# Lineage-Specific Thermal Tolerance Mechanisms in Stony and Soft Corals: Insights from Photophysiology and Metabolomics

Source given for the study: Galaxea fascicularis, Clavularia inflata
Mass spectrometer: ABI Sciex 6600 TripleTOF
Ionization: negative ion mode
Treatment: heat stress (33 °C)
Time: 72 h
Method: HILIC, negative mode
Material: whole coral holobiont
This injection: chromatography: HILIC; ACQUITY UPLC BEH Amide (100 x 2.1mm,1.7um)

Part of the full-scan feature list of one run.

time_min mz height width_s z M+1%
0.39 505.355 5.4e3 3 - -
0.39 805.562 5.2e3 2 - -
0.39 269.006 5.2e3 2 - -
0.39 492.976 5.1e3 3 - -
0.39 432.959 5.0e3 3 - -
0.39 199.017 4.3e3 3 - -
0.39 191.046 4.0e3 2 - -
0.39 648.488 4.0e3 2 - -
0.39 495.277 4.0e3 3 - -
0.39 818.621 3.9e3 2 - -
0.39 489.274 3.8e3 3 - -
0.39 221.057 3.8e3 3 - -
0.39 528.932 3.7e3 3 - -
0.39 100.946 3.5e3 3 - -
0.39 616.431 3.3e3 3 - -
0.39 205.054 3.2e3 3 - -
0.39 171.025 3.0e3 3 - -
0.39 164.036 2.4e3 4 - -
0.39 302.078 2.0e3 2 - -
0.40 318.064 2.6e4 4 - -
0.40 707.510 2.4e4 3 1 39
0.40 361.114 1.6e4 4 - -
0.40 677.464 1.2e4 3 - -
0.40 479.354 1.2e4 3 - -
0.40 611.396 1.1e4 3 - -
0.40 277.147 1.1e4 4 - -
0.40 465.338 9.4e3 3 - -
0.40 409.276 8.8e3 3 - -
0.40 395.260 6.2e3 3 - -
0.40 367.102 5.1e3 3 - -
0.40 523.304 4.5e3 3 - -
0.40 451.323 4.4e3 3 - -
0.40 378.155 4.3e3 3 - -
0.40 693.499 2.6e3 4 - -
0.40 657.436 2.4e3 4 - -
0.41 337.204 2.6e4 4 - -
0.41 279.162 1.8e4 4 1 12
0.41 291.162 9.4e3 4 - -
0.41 350.123 9.0e3 4 - -
0.41 705.491 4.5e3 5 - -
0.41 813.558 3.1e3 2 - -
0.41 180.877 2.9e3 3 - -
0.41 447.275 2.2e3 4 - -
0.42 263.131 3.3e4 4 - -
0.42 531.299 1.9e4 4 - -
0.42 559.329 1.7e4 3 1 19
0.42 264.310 1.4e4 4 - -
0.42 218.045 1.2e4 5 - -
0.42 325.128 1.2e4 2 - -
0.42 553.282 1.1e4 4 - -
0.42 346.111 7.3e3 4 - -
0.42 581.313 6.9e3 4 - -
0.42 351.121 6.4e3 4 - -
0.42 178.880 5.1e3 4 - -
0.42 419.244 4.9e3 4 - -
0.42 249.115 4.7e3 2 - -
0.42 374.142 2.6e3 2 - -
0.43 479.280 1.9e4 4 1 23
0.43 235.100 1.5e4 4 - -
0.43 307.156 1.5e4 4 1 15
0.43 465.303 1.3e4 4 1 24
0.43 251.131 1.1e4 4 - -
0.43 641.421 9.7e3 4 1 39
0.43 555.292 4.0e3 2 - -
0.43 335.187 4.0e3 3 - -
0.43 233.085 3.2e3 4 - -
0.43 507.313 1.9e3 4 - -
0.43 308.196 1.7e3 4 - -
0.44 577.391 2.8e4 4 1 38
0.44 247.100 2.3e4 5 - -
0.44 723.505 1.4e4 4 1 40
0.44 665.423 1.3e4 5 1 36
0.44 695.471 1.2e4 4 1 48
0.44 637.393 1.1e4 4 - -
0.44 899.430 1.0e4 4 1 42
0.44 242.854 9.8e3 5 - -
0.44 627.405 8.7e3 4 1 38
0.44 617.426 8.5e3 2 - -
0.44 157.901 8.1e3 4 - -
0.44 639.402 8.1e3 2 - -
0.44 245.084 6.6e3 5 - -
0.44 535.366 6.6e3 4 - -
0.44 871.400 6.1e3 3 - -
0.44 613.389 6.1e3 3 - -
0.44 897.413 5.3e3 3 - -
0.44 625.389 5.2e3 3 - -
0.44 739.499 4.8e3 3 - -
0.44 280.944 4.7e3 5 - -
0.44 302.071 4.7e3 4 - -
0.44 751.533 4.6e3 4 - -
0.44 425.257 4.1e3 3 - -
0.44 253.027 3.3e3 4 - -
0.44 313.094 3.2e3 4 - -
0.44 294.060 2.8e3 4 - -
0.44 334.161 2.6e3 3 - -
0.44 537.360 2.6e3 2 - -
0.44 721.489 2.5e3 3 - -
0.44 337.737 2.2e3 2 - -
0.44 498.951 1.9e3 2 - -
0.46 209.084 3.2e4 4 1 8
0.46 311.783 1.0e4 4 - -
0.46 459.805 8.4e3 4 - -
0.46 333.151 7.3e3 4 - -
0.46 471.939 6.6e3 6 - -
0.46 349.874 4.8e3 4 - -
0.46 271.842 2.5e3 2 - -
0.46 140.035 2.4e3 4 - -
0.47 503.192 2.3e4 6 1 27
0.47 380.711 1.8e4 4 - -
0.47 226.829 1.2e4 5 - -
0.47 331.059 1.1e4 4 - -
0.47 299.079 9.3e3 5 - -
0.47 437.218 7.2e3 3 - -
0.47 195.068 7.2e3 4 - -
0.47 805.546 5.1e3 3 - -
0.47 348.897 4.4e3 6 - -
0.47 373.114 4.2e3 4 - -
0.47 599.300 4.0e3 3 - -
0.47 338.125 4.0e3 3 - -
0.47 410.159 3.8e3 3 - -
0.47 333.062 3.3e3 3 - -
0.47 502.777 2.5e3 3 - -
0.47 469.281 2.5e3 3 - -
0.48 279.125 2.6e4 4 - -
0.48 177.066 2.4e4 4 1 8
0.48 585.451 1.7e4 3 1 36
0.48 596.404 1.6e4 4 - -
0.48 163.040 1.4e4 5 - -
0.48 638.449 1.2e4 4 - -
0.48 481.295 1.0e4 4 1 23
0.48 654.472 9.7e3 3 - -
0.48 288.086 9.3e3 3 - -
0.48 263.094 8.6e3 5 - -
0.48 287.095 4.6e3 3 - -
0.48 272.058 4.4e3 4 - -
0.48 319.050 4.2e3 3 - -
0.48 305.142 4.0e3 3 - -
0.48 396.143 4.0e3 3 - -
0.48 198.039 3.4e3 3 - -
0.48 243.070 2.8e3 5 - -
0.49 319.940 2.4e4 3 - -
0.49 317.943 2.3e4 3 - -
0.49 324.162 1.7e4 3 - -
0.49 221.084 1.6e4 3 - -
0.49 419.107 1.6e4 4 - -
0.49 199.880 1.5e4 7 1 11
0.49 797.602 1.1e4 6 1 48
0.49 555.403 1.0e4 4 - -
0.49 169.013 9.3e3 3 - -
0.49 312.064 8.3e3 4 - -
0.49 280.253 6.3e3 3 - -
0.49 313.996 6.1e3 5 - -
0.49 351.183 5.4e3 3 - -
0.49 473.166 5.0e3 3 - -
0.49 424.712 4.8e3 4 - -
0.49 426.710 4.7e3 4 - -
0.49 166.050 4.2e3 5 - -
0.49 252.045 4.1e3 3 - -
0.50 744.540 2.5e4 3 - -
0.50 485.275 2.5e4 3 1 22
0.50 236.096 9.2e3 3 - -
0.50 348.074 8.9e3 5 - -
0.50 438.804 7.5e3 3 - -
0.50 497.291 6.6e3 3 - -
0.50 743.527 4.8e3 3 - -
0.50 408.122 4.7e3 2 - -
0.50 411.202 3.3e3 3 - -
0.50 451.199 1.9e3 3 - -
0.51 727.471 1.9e4 3 - -
0.51 353.825 1.1e4 3 - -
0.51 248.187 4.3e3 7 - -
0.52 732.492 2.2e4 3 - -
0.52 708.484 1.5e4 2 - -
0.52 684.487 1.5e4 6 - -
0.52 663.486 1.3e4 2 - -
0.52 529.301 1.2e4 3 - -
0.52 184.051 1.1e4 2 - -
0.52 329.123 8.8e3 2 - -
0.52 96.009 8.1e3 3 - -
0.52 157.123 8.1e3 4 - -
0.52 346.772 6.3e3 4 - -
0.52 223.064 4.7e3 5 - -
0.52 259.066 4.4e3 3 - -
0.53 704.510 3.4e4 3 - -
0.53 746.505 3.3e4 2 - -
0.53 702.525 3.2e4 3 - -
0.53 772.521 2.9e4 3 - -
0.53 453.214 2.8e4 3 - -
0.53 765.478 2.5e4 3 - -
0.53 639.440 2.3e4 2 - -
0.53 321.106 2.0e4 3 - -
0.53 573.416 2.0e4 3 - -
0.53 678.470 1.8e4 3 - -
0.53 96.960 1.5e4 6 - -
0.53 100.933 9.0e3 5 - -
0.53 250.143 8.5e3 4 - -
0.53 99.925 7.1e3 5 - -
0.53 114.935 7.1e3 5 - -
0.53 553.264 6.7e3 3 - -
0.53 233.153 4.4e3 5 - -
0.54 217.016 3.2e4 3 - -
0.54 747.506 3.0e4 3 - -
0.54 445.365 2.9e4 2 - -
0.54 254.012 2.9e4 3 - -
0.54 1064.555 2.2e4 3 1 81
0.54 795.587 2.2e4 2 1 79
0.54 649.450 1.8e4 3 1 53
0.54 124.991 1.6e4 3 - -
0.54 212.055 1.4e4 5 - -
0.54 603.404 9.6e3 8 - -
0.55 425.117 2.1e4 5 - -
0.55 244.071 2.0e4 3 - -
0.55 488.175 1.3e4 4 - -
0.56 300.071 2.9e4 5 - -
0.56 161.071 2.6e4 4 - -
0.56 258.124 1.1e4 4 - -
0.57 180.031 3.5e4 3 - -
0.57 949.511 2.8e4 3 - -
0.57 924.523 2.5e4 4 - -
0.57 521.202 1.2e4 4 - -
0.58 925.523 2.9e4 3 1 72
0.58 672.482 2.5e4 3 - -
0.58 923.515 2.5e4 3 - -
0.58 682.467 1.6e4 6 - -
0.58 1034.543 1.5e4 3 - -
0.58 690.496 1.5e4 3 - -
0.58 811.582 1.4e4 3 - -
0.58 654.437 1.4e4 3 - -
0.59 126.002 2.6e4 3 - -
0.59 1050.544 2.3e4 3 - -
0.59 673.489 1.7e4 3 - -
0.59 642.434 1.6e4 3 - -
0.59 147.030 1.5e4 3 - -
0.61 210.023 3.4e4 3 - -
0.61 408.138 2.8e4 4 - -
0.61 284.990 1.2e4 3 - -
0.61 845.583 1.2e4 5 - -
0.61 329.090 1.1e4 3 - -
0.62 208.024 3.2e4 4 - -
0.63 926.591 3.2e4 3 - -
0.64 267.231 3.4e4 2 - -
0.64 769.300 3.0e4 3 - -
0.64 254.427 2.7e4 4 - -
0.65 844.597 3.4e4 6 - -
0.65 796.548 2.7e4 5 - -
0.66 930.606 3.0e4 3 - -
0.67 866.579 3.2e4 5 - -
0.67 597.324 3.2e4 4 - -
0.67 623.340 1.6e4 3 - -
0.67 563.319 1.5e4 4 - -
0.67 896.633 1.4e4 4 - -
0.67 882.650 1.0e4 5 - -
0.67 730.464 7.5e3 3 - -
0.67 463.289 7.4e3 7 - -
0.67 523.304 7.0e3 6 - -
0.67 98.025 4.6e3 8 - -
0.67 594.507 4.5e3 3 - -
0.67 881.628 3.4e3 3 - -
0.68 1015.560 1.7e4 3 1 73
0.68 417.320 1.4e4 5 - -
0.68 485.273 1.2e4 6 - -
0.68 913.577 1.1e4 4 - -
0.68 989.545 1.1e4 3 - -
0.68 894.616 7.5e3 3 - -
0.68 874.638 6.7e3 6 - -
0.68 984.571 4.8e3 4 - -
0.68 390.293 3.9e3 5 - -
0.68 1003.559 3.9e3 5 - -
0.68 887.433 3.7e3 3 - -
0.69 909.548 3.1e4 5 1 69
0.69 868.602 3.0e4 5 1 51
0.69 818.581 2.8e4 5 1 48
0.69 798.559 2.7e4 5 1 66
0.69 845.601 2.4e4 5 - -
0.69 766.562 2.4e4 3 - -
0.69 808.626 2.3e4 5 1 58
0.69 870.616 2.3e4 4 1 64
0.69 846.608 2.1e4 7 - -
0.69 780.584 2.1e4 6 1 37
0.69 551.339 2.0e4 6 - -
0.69 929.523 1.9e4 4 1 51
0.69 838.561 1.8e4 3 - -
0.69 681.482 1.7e4 5 1 46
0.69 967.521 1.7e4 6 1 67
0.69 794.603 1.5e4 5 1 48
0.69 792.557 1.3e4 5 - -
0.69 707.498 1.3e4 4 1 61
0.69 907.540 1.0e4 5 - -
0.69 699.356 1.0e4 7 - -
0.69 679.469 9.9e3 5 - -
0.69 740.502 9.7e3 5 - -
0.69 771.502 9.5e3 4 - -
0.69 600.299 9.5e3 7 1 39
0.69 657.245 9.1e3 6 - -
0.69 1023.582 8.5e3 5 1 59
0.69 630.349 8.2e3 3 - -
0.69 277.121 8.1e3 8 - -
0.69 661.349 6.8e3 5 - -
0.69 278.247 6.7e3 3 - -
0.69 140.968 6.6e3 3 - -
0.69 534.486 5.9e3 5 - -
0.69 705.483 5.8e3 3 - -
0.69 308.295 4.3e3 3 - -
0.69 608.182 4.2e3 3 - -
0.69 735.522 4.2e3 3 - -
0.69 583.308 3.4e3 5 - -
0.69 115.040 2.9e3 7 - -
0.70 744.480 2.6e4 7 1 48
0.70 951.546 2.6e4 6 1 79
0.70 790.545 2.3e4 6 1 57
0.70 796.624 2.2e4 5 1 45
0.70 621.269 2.1e4 6 1 38
0.70 817.571 2.0e4 3 - -
0.70 764.537 1.8e4 6 - -
0.70 464.310 1.3e4 6 - -
0.70 768.538 1.0e4 3 - -
0.70 762.527 8.8e3 6 - -
0.70 515.315 8.4e3 5 - -
0.70 739.502 7.3e3 6 - -
0.70 954.541 7.0e3 5 - -
0.70 669.205 4.5e3 5 - -
0.70 659.243 3.9e3 4 - -
0.71 253.093 3.1e4 7 - -
0.71 237.087 2.8e4 5 - -
0.71 491.319 2.0e4 6 1 36
0.71 76.970 1.9e4 6 - -
0.71 789.539 1.8e4 6 - -
0.71 171.011 1.2e4 3 - -
0.71 738.535 1.1e4 6 - -
0.71 873.636 1.1e4 5 - -
0.71 554.306 8.3e3 5 - -
0.71 631.442 7.8e3 6 - -
0.71 196.061 6.2e3 10 - -
0.71 487.287 6.0e3 6 - -
0.71 273.027 4.7e3 3 - -
0.71 551.282 4.6e3 6 - -
0.71 300.071 4.5e3 6 - -
0.71 219.174 3.7e3 7 - -
0.71 313.145 3.5e3 6 - -
0.71 486.277 2.6e3 4 - -
0.71 119.017 2.5e3 3 - -
0.72 712.533 2.4e4 5 1 37
0.72 573.275 1.8e4 8 - -
0.72 523.251 1.8e4 7 - -
0.72 489.304 1.6e4 6 1 34
0.72 525.273 1.3e4 7 1 29
0.72 565.240 1.2e4 3 - -
0.72 185.045 1.0e4 6 - -
0.72 673.340 9.7e3 7 - -
0.72 168.012 9.3e3 5 - -
0.72 709.511 7.3e3 6 1 54
0.72 755.578 7.3e3 5 - -
0.72 126.002 7.1e3 3 - -
0.72 552.296 6.2e3 7 - -
0.72 628.430 6.1e3 7 - -
0.72 220.876 5.8e3 3 - -
0.72 94.981 5.7e3 5 - -
0.72 577.242 5.7e3 5 - -
0.72 655.329 5.5e3 6 - -
0.72 194.045 4.5e3 6 - -
0.72 589.501 3.7e3 3 - -
0.72 681.344 3.6e3 8 - -
0.72 464.357 3.6e3 3 - -
0.74 993.542 1.8e4 3 - -
0.74 460.281 1.7e4 3 1 38
0.74 766.522 1.5e4 3 1 60
0.74 765.504 1.5e4 6 - -
0.74 653.462 1.0e4 3 - -
0.74 793.544 9.2e3 6 - -
0.74 831.482 9.0e3 6 - -
0.74 684.264 6.7e3 5 - -
0.74 341.141 5.8e3 3 - -
0.74 289.086 5.6e3 4 - -
0.74 483.114 4.2e3 13 - -
0.74 169.014 3.8e3 5 - -
0.74 143.107 3.7e3 7 - -
0.74 211.059 3.5e3 7 - -
0.75 432.249 1.9e4 4 1 31
0.75 450.287 1.8e4 3 - -
0.75 467.388 1.5e4 5 1 31
0.75 439.355 1.3e4 5 1 23
0.75 157.123 1.1e4 8 - -
0.75 348.118 9.4e3 4 - -
0.75 97.029 8.9e3 8 - -
0.75 969.523 7.6e3 5 - -
0.75 95.952 7.1e3 3 - -
0.75 166.050 7.0e3 8 - -
0.75 236.019 6.5e3 5 - -
0.75 839.529 6.3e3 6 - -
0.75 171.139 6.1e3 9 - -
0.75 119.976 3.9e3 7 - -
0.75 674.496 3.3e3 6 - -
0.75 282.060 2.9e3 6 - -
0.75 336.083 2.6e3 6 - -
0.76 616.422 3.2e4 3 1 37
0.76 841.546 2.3e4 4 - -
0.76 524.273 1.8e4 6 - -
0.76 383.293 1.4e4 4 - -
0.76 113.024 1.1e4 9 - -
0.76 365.319 1.1e4 4 - -
